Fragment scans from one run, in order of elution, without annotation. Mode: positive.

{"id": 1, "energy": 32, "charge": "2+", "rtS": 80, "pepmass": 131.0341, "peaks": [[54.9477, 2], [70.9426, 2], [84.0445, 29], [84.9598, 33], [85.0482, 100], [86.0966, 6], [88.0758, 4], [88.9530, 3], [90.0555, 3], [96.9956, 3], [102.9690, 7], [113.0061, 2], [113.0238, 2], [116.9669, 2]]}

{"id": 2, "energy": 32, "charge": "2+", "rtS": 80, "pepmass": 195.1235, "peaks": [[84.0449, 13], [86.0967, 27], [105.9346, 10], [110.0708, 16], [121.0395, 12], [122.0715, 21], [125.0703, 25], [129.1033, 11], [130.9814, 10], [144.9983, 31], [149.9611, 13], [150.0647, 13], [156.9622, 20], [158.9769, 19], [159.0472, 13], [167.0944, 28], [168.9257, 26], [174.9722, 100], [175.1175, 25], [176.9328, 15], [176.9895, 40], [177.0578, 10], [178.0606, 18], [186.9370, 23], [200.9885, 10], [212.9489, 9], [213.0075, 18], [258.1457, 9]]}

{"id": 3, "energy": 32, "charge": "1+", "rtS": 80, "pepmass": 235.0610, "peaks": [[217.0504, 4], [235.0610, 100]]}

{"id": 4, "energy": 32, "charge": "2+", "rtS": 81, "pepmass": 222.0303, "peaks": [[84.0445, 14], [95.9881, 3], [96.0452, 4], [98.0601, 7], [104.9919, 7], [108.0060, 3], [113.9994, 4], [117.0115, 17], [126.0170, 90], [126.0548, 59], [126.5173, 10], [135.0222, 66], [135.5226, 8], [138.0551, 100], [144.0659, 30], [159.0477, 9], [161.9679, 3], [168.0291, 7], [168.0664, 34], [181.0167, 15], [186.0763, 25], [190.0224, 15], [204.0202, 3], [204.0867, 26], [225.0430, 10], [233.0152, 3], [248.9877, 4], [251.0288, 5]]}

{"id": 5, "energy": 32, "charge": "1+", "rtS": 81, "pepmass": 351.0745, "peaks": [[78.9848, 3], [84.0443, 3], [84.0809, 3], [96.9954, 3], [110.0715, 7], [131.0162, 4], [135.0111, 8], [159.0474, 100], [159.0727, 3], [177.0580, 54], [243.0685, 5], [261.0782, 6], [333.0655, 5]]}

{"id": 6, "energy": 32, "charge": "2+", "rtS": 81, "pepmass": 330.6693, "peaks": [[70.0289, 14], [72.0809, 79], [84.0809, 31], [87.0553, 54], [88.0394, 58], [101.0710, 16], [110.0243, 14], [118.0855, 33], [127.0508, 16], [129.1024, 100], [134.0457, 13], [139.0872, 19], [144.0779, 17], [166.0723, 96], [167.0819, 21], [172.0721, 30], [209.0926, 51], [226.1188, 28], [237.0889, 16], [239.1499, 33], [240.1344, 44], [262.1404, 22], [270.1276, 18], [313.6499, 28], [372.1850, 31], [373.1720, 55], [390.1945, 28], [556.2699, 18]]}

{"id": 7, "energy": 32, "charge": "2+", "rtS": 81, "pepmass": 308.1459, "peaks": [[70.0653, 100], [87.0554, 28], [88.0395, 24], [98.0238, 5], [112.0873, 9], [116.0708, 63], [130.0500, 9], [161.0455, 14], [179.0558, 12], [196.0608, 7], [251.1077, 5], [255.1106, 5], [270.1151, 8], [280.0072, 9], [282.6062, 5], [289.9908, 30], [291.1205, 8], [327.1425, 7], [352.1222, 9], [386.2010, 10], [441.1881, 6], [442.1700, 9], [466.1689, 7], [467.1614, 9], [484.1793, 6], [500.2239, 9], [501.2226, 20], [511.2271, 11]]}

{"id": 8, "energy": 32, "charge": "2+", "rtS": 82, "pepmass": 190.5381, "peaks": [[78.9846, 3], [84.0445, 7], [96.9954, 6], [110.0605, 2], [111.0112, 7], [117.0005, 2], [126.0165, 3], [130.0504, 12], [131.0164, 12], [133.0321, 3], [137.0265, 2], [144.9590, 5], [149.0255, 3], [157.9601, 2], [159.0474, 100], [162.9699, 3], [171.9777, 2], [175.9722, 4], [177.0582, 20], [208.9930, 3], [233.0151, 6], [251.0263, 8]]}

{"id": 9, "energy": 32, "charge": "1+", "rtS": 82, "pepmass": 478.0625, "peaks": [[168.9251, 3], [183.9128, 5], [209.9655, 3], [235.9815, 5], [246.9034, 5], [248.9875, 3], [261.8881, 3], [263.9057, 3], [265.9894, 4], [266.9992, 3], [270.9395, 4], [284.0021, 4], [294.9777, 5], [307.9472, 5], [308.9538, 2], [311.9778, 2], [325.9570, 6], [326.9655, 2], [331.9814, 2], [332.9943, 3], [337.9920, 4], [349.9932, 8], [351.0008, 14], [368.0042, 25], [406.0212, 10], [424.0305, 100], [425.0331, 3], [442.0416, 9]]}

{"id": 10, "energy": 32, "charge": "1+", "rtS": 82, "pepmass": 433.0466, "peaks": [[159.0480, 6], [218.8887, 4], [236.8990, 8], [254.9106, 35], [261.0610, 10], [262.9161, 3], [272.9189, 4], [274.9167, 3], [276.9358, 3], [278.9489, 4], [286.9516, 3], [292.9250, 11], [298.9506, 8], [302.9818, 6], [306.9058, 4], [310.9351, 7], [316.9625, 31], [318.9384, 4], [328.9981, 4], [334.9730, 26], [335.0983, 5], [340.9991, 10], [348.9503, 4], [359.0096, 100], [372.9880, 17], [397.0225, 27], [415.0360, 89], [433.0468, 72]]}

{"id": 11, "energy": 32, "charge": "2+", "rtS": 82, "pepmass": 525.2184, "peaks": [[84.0446, 6], [84.0809, 16], [102.0548, 3], [110.0717, 35], [114.0549, 4], [129.1021, 19], [148.0608, 3], [159.0765, 20], [167.0934, 6], [178.0617, 3], [195.0875, 14], [242.1149, 3], [266.1629, 4], [267.1082, 3], [270.1082, 8], [276.1548, 8], [314.1350, 4], [330.9920, 3], [350.6588, 4], [399.1567, 3], [424.1907, 4], [429.6978, 10], [430.1963, 5], [470.2372, 3], [494.2161, 12], [494.7106, 6], [503.2235, 100], [503.7242, 40]]}

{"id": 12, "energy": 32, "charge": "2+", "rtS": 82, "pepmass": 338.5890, "peaks": [[125.9713, 4], [126.0160, 6], [134.9771, 8], [135.0095, 7], [143.9832, 4], [156.0009, 4], [159.0472, 29], [160.0480, 5], [162.9899, 5], [177.0588, 13], [184.0135, 8], [196.0313, 7], [205.0368, 33], [205.5373, 7], [206.0388, 4], [214.0418, 92], [214.5426, 20], [215.0046, 6], [215.0445, 6], [223.0472, 100], [223.5475, 21], [224.0469, 9], [232.0523, 51], [232.5535, 10], [233.0122, 16], [251.0259, 15], [263.0598, 5], [264.0616, 22]]}

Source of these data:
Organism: Homo sapiens
Instrument: Thermo Q Exactive HF-X Orbitrap
Run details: clinical group: low semen quality; birth outcome: Live birth; material: seminal plasma; chromatography: Reversed phase; Acquity UPLC HSS T3 C18 (100 x 2.1mm, 1.8um); seminal quality: LSQ
Dataset: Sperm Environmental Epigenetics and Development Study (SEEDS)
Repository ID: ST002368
